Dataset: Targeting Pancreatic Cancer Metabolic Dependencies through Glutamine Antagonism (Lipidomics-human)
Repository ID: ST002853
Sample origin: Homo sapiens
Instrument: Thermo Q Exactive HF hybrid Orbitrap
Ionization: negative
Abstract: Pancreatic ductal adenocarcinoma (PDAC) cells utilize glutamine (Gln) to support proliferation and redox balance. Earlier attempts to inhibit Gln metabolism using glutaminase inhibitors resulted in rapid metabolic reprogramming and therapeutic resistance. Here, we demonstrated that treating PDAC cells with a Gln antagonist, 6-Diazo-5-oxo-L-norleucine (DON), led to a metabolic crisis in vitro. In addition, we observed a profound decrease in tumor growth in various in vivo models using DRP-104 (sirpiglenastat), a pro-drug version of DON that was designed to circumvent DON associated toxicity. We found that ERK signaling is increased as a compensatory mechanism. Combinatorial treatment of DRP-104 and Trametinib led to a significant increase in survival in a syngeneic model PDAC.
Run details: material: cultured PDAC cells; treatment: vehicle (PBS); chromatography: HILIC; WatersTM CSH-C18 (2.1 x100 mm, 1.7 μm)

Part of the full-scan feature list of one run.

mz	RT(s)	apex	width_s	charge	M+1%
167.1073	184	4.3e4	9	-	-
68.0131	184	2.8e4	10	-	-
174.0781	184	2.6e4	9	-	-
438.2976	184	2.5e4	20	-	-
111.0553	184	2.3e4	31	-	-
84.0190	184	2.2e4	14	-	-
94.0396	184	2.0e4	13	-	-
187.0068	184	2.0e4	12	-	-
108.0192	185	5.1e4	14	-	-
77.7633	185	4.4e4	4	-	-
121.5091	185	3.8e4	8	-	-
107.0240	185	3.3e4	9	-	-
185.0819	185	3.2e4	19	-	-
77.7744	185	3.1e4	5	-	-
485.9489	185	2.9e4	10	-	-
108.0556	185	2.8e4	22	-	-
138.0666	185	2.5e4	18	-	-
171.1022	185	2.4e4	8	-	-
160.0622	185	2.2e4	18	-	-
187.0058	185	1.8e4	6	-	-
218.1042	185	1.7e4	10	-	-
150.0664	186	6.2e4	14	-	-
177.0773	186	5.2e4	25	-	-
146.0715	186	3.9e4	13	-	-
116.0243	186	2.8e4	6	-	-
187.0615	186	2.4e4	21	-	-
161.0828	186	2.0e4	20	-	-
156.0563	186	1.9e4	18	-	-
93.0494	187	5.4e4	9	-	-
93.0170	187	4.0e4	8	-	-
129.0906	187	2.6e4	18	-	-
184.0626	187	2.3e4	15	-	-
162.0781	187	2.0e4	29	-	-
78.9579	189	7.6e4	9	-	-
225.0066	189	3.5e4	10	-	-
213.0556	189	2.2e4	10	-	-
106.0600	190	8.9e4	12	-	-
107.0555	190	4.0e4	23	-	-
134.0351	190	3.2e4	11	-	-
246.1124	190	2.4e4	7	-	-
157.0511	192	7.8e4	7	-	-
279.0325	192	5.9e4	14	-	-
200.0274	192	3.1e4	12	-	-
198.0785	192	2.6e4	10	-	-
106.0205	193	8.1e4	7	-	-
164.9395	193	2.9e4	8	-	-
77.7640	193	2.9e4	9	-	-
171.1013	193	2.8e4	19	-	-
91.0369	193	2.1e4	8	-	-
77.7645	194	5.0e4	15	-	-
105.9350	194	4.0e4	33	-	-
77.7304	194	3.4e4	14	-	-
121.4450	194	3.2e4	10	-	-
281.1024	194	3.2e4	8	-	-
360.2381	194	3.1e4	8	-	-
301.1197	194	2.2e4	5	-	-
121.5114	196	9.6e4	8	-	-
121.4667	196	9.2e4	7	-	-
130.0573	196	6.5e4	7	-	-
115.0750	196	6.2e4	10	-	-
121.4889	196	5.9e4	13	-	-
77.7756	196	5.0e4	7	-	-
77.7308	196	4.7e4	14	-	-
300.1808	196	4.3e4	6	-	-
177.0777	196	3.6e4	10	-	-
147.0670	196	3.4e4	22	-	-
165.0543	196	3.0e4	9	-	-
77.7194	196	3.0e4	11	-	-
274.1075	196	3.0e4	6	-	-
182.0445	196	2.9e4	12	-	-
226.9869	196	2.6e4	7	-	-
280.1215	196	2.6e4	6	-	-
167.0565	196	2.4e4	7	-	-
77.7701	196	2.3e4	7	-	-
101.0593	196	2.2e4	14	-	-
121.4994	196	1.9e4	23	-	-
154.0860	196	1.9e4	13	-	-
121.5124	197	8.3e4	12	-	-
121.4899	197	5.9e4	13	-	-
112.9403	197	5.5e4	10	-	-
77.7651	197	4.9e4	4	-	-
121.0279	197	3.1e4	12	-	-
117.0477	197	2.6e4	14	-	-
219.9828	197	2.5e4	13	-	-
112.7224	197	2.3e4	13	-	-
77.7702	197	2.1e4	12	-	-
155.0704	197	1.9e4	7	-	-
68.9735	197	1.8e4	10	-	-
145.0511	199	9.8e4	6	1	18
77.7422	199	6.8e4	11	-	-
77.7645	199	6.7e4	6	-	-
77.7762	199	5.2e4	10	-	-
121.5095	199	4.3e4	8	-	-
199.0065	199	3.3e4	10	-	-
134.8639	199	2.3e4	13	-	-
248.9723	199	2.3e4	30	-	-
113.2471	199	2.2e4	13	-	-
77.7203	199	2.2e4	18	-	-
127.8958	199	1.9e4	46	-	-
121.4677	200	8.7e4	8	-	-
